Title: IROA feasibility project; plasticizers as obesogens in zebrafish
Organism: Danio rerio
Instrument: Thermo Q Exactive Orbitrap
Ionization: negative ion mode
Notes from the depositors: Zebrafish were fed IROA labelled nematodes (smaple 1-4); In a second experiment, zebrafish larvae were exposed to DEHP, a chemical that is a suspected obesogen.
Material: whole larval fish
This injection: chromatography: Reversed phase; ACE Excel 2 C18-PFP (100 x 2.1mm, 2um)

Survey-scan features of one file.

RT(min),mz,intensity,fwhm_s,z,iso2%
0.45,88.965,1.2e5,7,-,-
0.45,100.988,4.7e4,2,-,-
0.45,224.963,3.0e4,19,-,-
0.45,208.947,2.1e4,13,-,-
0.45,133.014,2.6e4,28,-,-
0.45,178.957,1.9e4,2,-,-
0.46,88.901,4.5e4,1,-,-
0.47,112.999,6.2e4,31,-,-
0.47,134.994,7.4e4,28,-,-
0.47,246.944,2.3e4,3,-,-
0.48,259.876,2.8e4,7,-,-
0.49,100.988,4.5e4,3,-,-
0.49,308.915,1.9e4,1,-,-
0.52,312.942,1.3e5,29,1,-
0.52,418.904,8.3e4,29,-,-
0.52,128.980,6.1e4,29,-,-
0.52,88.899,8.4e4,2,-,-
0.52,178.984,7.2e4,28,-,-
0.52,201.968,6.2e4,29,-,-
0.53,88.965,1.2e5,4,-,-
0.53,89.075,9.7e4,2,-,-
0.53,88.901,6.8e4,1,-,-
0.53,92.007,5.9e4,4,-,-
0.54,89.077,3.5e4,2,-,-
0.54,196.921,4.4e4,28,-,-
0.55,219.893,1.9e4,2,-,-
0.56,127.015,2.0e4,2,-,-
0.56,204.980,4.6e4,3,-,-
0.56,190.941,3.7e4,2,-,-
0.56,278.980,2.6e4,2,-,-
0.56,426.896,1.8e4,1,-,-
0.56,89.010,1.2e5,17,-,-
0.56,148.967,1.1e5,2,-,-
0.56,197.807,9.4e4,1,-,-
0.56,204.957,8.1e4,2,-,-
0.56,230.936,7.6e4,2,-,-
0.56,195.811,6.7e4,1,-,-
0.56,205.840,6.4e4,1,-,-
0.56,232.974,6.2e4,4,-,-
0.56,207.836,6.2e4,1,-,-
0.56,314.918,5.8e4,2,-,-
0.56,298.916,4.8e4,2,-,-
0.56,199.805,4.3e4,1,-,-
0.56,238.957,3.2e4,1,-,-
0.56,132.995,2.9e4,2,-,-
0.56,270.928,2.7e4,2,-,-
0.56,209.834,2.0e4,1,-,-
0.56,213.957,1.9e4,1,-,-
0.56,166.933,1.9e4,1,-,-
0.57,160.842,1.3e5,2,-,-
0.57,162.839,1.2e5,2,-,-
0.57,164.836,4.0e4,1,-,-
0.57,164.962,3.4e4,2,-,-
0.57,125.873,2.6e4,1,-,-
0.57,218.970,2.3e4,2,-,-
0.57,168.949,5.3e4,2,-,-
0.57,194.989,3.5e4,1,-,-
0.57,222.985,3.2e4,1,-,-
0.57,332.901,2.9e4,2,-,-
0.57,106.992,2.2e4,2,-,-
0.57,203.983,1.8e4,3,-,-
0.57,256.955,1.4e5,2,-,-
0.57,89.075,4.6e4,1,-,-
0.57,196.944,3.5e4,2,-,-
0.57,360.913,2.5e4,2,-,-
0.58,280.940,9.1e4,2,-,-
0.58,210.950,4.4e4,4,-,-
0.58,268.940,2.7e4,1,-,-
0.58,148.931,2.5e4,3,-,-
0.58,173.831,2.3e4,1,-,-
0.58,150.947,9.7e4,4,-,-
0.58,264.963,8.8e4,2,-,-
0.58,236.968,5.3e4,2,-,-
0.58,252.946,4.0e4,2,-,-
0.58,184.858,2.9e4,3,-,-
0.58,192.940,2.2e4,1,-,-
0.58,410.898,2.1e4,1,-,-
0.58,112.973,2.1e4,2,-,-
0.58,134.988,4.2e4,3,-,-
0.58,338.931,4.1e4,3,-,-
0.58,352.893,3.3e4,3,-,-
0.58,446.885,3.3e4,3,-,-
0.58,531.862,3.2e4,2,-,-
0.58,278.924,2.6e4,3,-,-
0.58,332.938,2.3e4,2,-,-
0.58,385.877,2.3e4,3,-,-
0.58,289.963,2.0e4,3,-,-
0.58,336.915,1.9e4,3,-,-
0.59,271.944,9.1e4,2,-,-
0.59,264.926,9.0e4,2,2,-
0.59,384.923,4.5e4,2,-,-
0.59,70.998,3.8e4,3,-,-
0.59,140.868,3.2e4,3,-,-
0.59,256.935,2.8e4,2,-,-
0.59,86.993,2.7e4,2,-,-
0.59,268.927,2.7e4,2,-,-
0.59,199.969,2.6e4,1,-,-
0.59,600.861,2.5e4,1,-,-
0.59,394.922,2.4e4,2,-,-
0.59,458.836,2.2e4,1,-,-
0.59,324.757,2.2e4,2,-,-
0.59,160.917,2.1e4,3,-,-
0.59,128.968,1.0e5,3,-,-
0.59,516.898,7.1e4,2,-,-
0.59,254.941,6.6e4,3,-,-
0.59,387.942,6.4e4,2,-,-
0.59,414.862,6.1e4,3,-,-
0.59,198.923,5.5e4,3,-,-
0.59,470.907,5.3e4,3,-,-
0.59,285.912,4.9e4,1,2,-
0.59,517.899,4.2e4,1,-,-
0.59,564.828,3.8e4,2,-,-
0.59,282.935,3.8e4,2,-,-
0.59,315.934,3.4e4,2,-,-
0.59,277.925,3.3e4,2,-,-
0.59,310.919,3.2e4,3,-,-
0.59,102.989,3.1e4,2,-,-
0.59,316.931,3.1e4,2,-,-
0.59,184.958,2.9e4,3,-,-
0.59,389.870,2.5e4,2,-,-
0.59,562.813,2.4e4,1,-,-
0.59,310.886,2.4e4,1,-,-
0.59,385.925,2.2e4,2,-,-
0.59,350.912,2.2e4,2,-,-
0.59,460.870,2.0e4,2,-,-
0.59,445.857,1.9e4,2,-,-
0.59,506.874,1.8e4,2,-,-
0.60,386.940,1.3e5,2,-,-
0.60,244.964,1.2e5,2,-,-
0.60,356.923,1.2e5,4,-,-
0.60,374.901,1.2e5,3,1,-
0.60,278.907,1.1e5,3,1,68
0.60,154.933,8.3e4,3,-,-
0.60,381.882,8.2e4,2,-,-
0.60,524.862,8.1e4,3,-,-
0.60,546.838,7.5e4,2,1,-
0.60,240.896,6.8e4,3,-,-
0.60,432.855,6.6e4,2,-,-
0.60,138.870,6.5e4,3,-,-
0.60,398.886,6.4e4,3,-,-
0.60,388.937,6.4e4,2,1,-
0.60,373.892,6.0e4,2,2,-
0.60,365.903,5.9e4,2,2,-
0.60,328.896,5.6e4,2,2,-
0.60,227.915,5.3e4,3,-,-
0.60,242.894,4.6e4,3,-,-
0.60,245.965,4.4e4,2,-,-
0.60,283.897,4.0e4,2,2,-
0.60,144.945,4.0e4,3,-,-
0.60,422.888,3.9e4,2,-,-
0.60,340.946,3.9e4,3,1,27
0.60,321.903,3.8e4,2,-,-
0.60,228.923,3.7e4,1,-,-
0.60,292.894,3.6e4,2,-,-
0.60,144.904,3.6e4,2,-,-
0.60,429.878,3.4e4,2,-,-
0.60,399.888,3.3e4,1,-,-
0.60,211.938,3.3e4,2,-,-
0.60,155.979,3.2e4,3,-,-
0.60,336.953,3.2e4,3,-,-
0.60,406.912,3.1e4,2,-,-
0.60,322.941,3.1e4,2,-,-
0.60,474.872,3.1e4,1,-,-
0.60,320.906,3.0e4,2,-,-
0.60,438.864,3.0e4,2,-,-
0.60,349.883,2.7e4,1,-,-
0.60,326.864,2.7e4,2,-,-
0.60,154.914,2.6e4,3,-,-
0.60,544.822,2.5e4,2,-,-
0.60,305.941,2.5e4,3,-,-
0.60,329.894,2.5e4,2,-,-
0.60,120.955,2.5e4,3,-,-
0.60,260.915,2.5e4,1,-,-
0.60,274.879,2.4e4,1,-,-
0.60,202.907,2.4e4,2,-,-
0.60,466.876,2.3e4,1,-,-
0.60,616.837,2.2e4,2,-,-
0.60,173.944,2.1e4,3,-,-
0.60,396.917,2.1e4,2,-,-
0.60,351.898,2.0e4,2,-,-
0.60,392.869,1.9e4,1,-,-
0.60,294.900,1.9e4,2,-,-
0.60,346.887,1.3e5,3,-,-
0.60,532.876,1.1e5,2,1,40
0.60,284.905,1.0e5,3,-,-
0.60,548.853,9.9e4,2,-,-
0.60,508.887,9.2e4,3,-,-
0.60,530.861,7.3e4,2,-,-
0.60,390.878,7.1e4,3,-,-
0.60,486.884,7.0e4,3,1,-
0.60,318.943,6.7e4,3,1,-
0.60,219.926,6.1e4,2,2,-
0.60,238.965,6.0e4,3,-,-
0.60,392.891,4.4e4,2,-,-
0.60,292.929,4.4e4,2,-,-
0.60,308.906,4.3e4,2,-,-
0.60,528.841,4.0e4,2,-,-
0.60,198.904,3.9e4,3,-,-
0.60,266.960,3.9e4,3,-,-
0.60,366.902,3.4e4,2,-,-
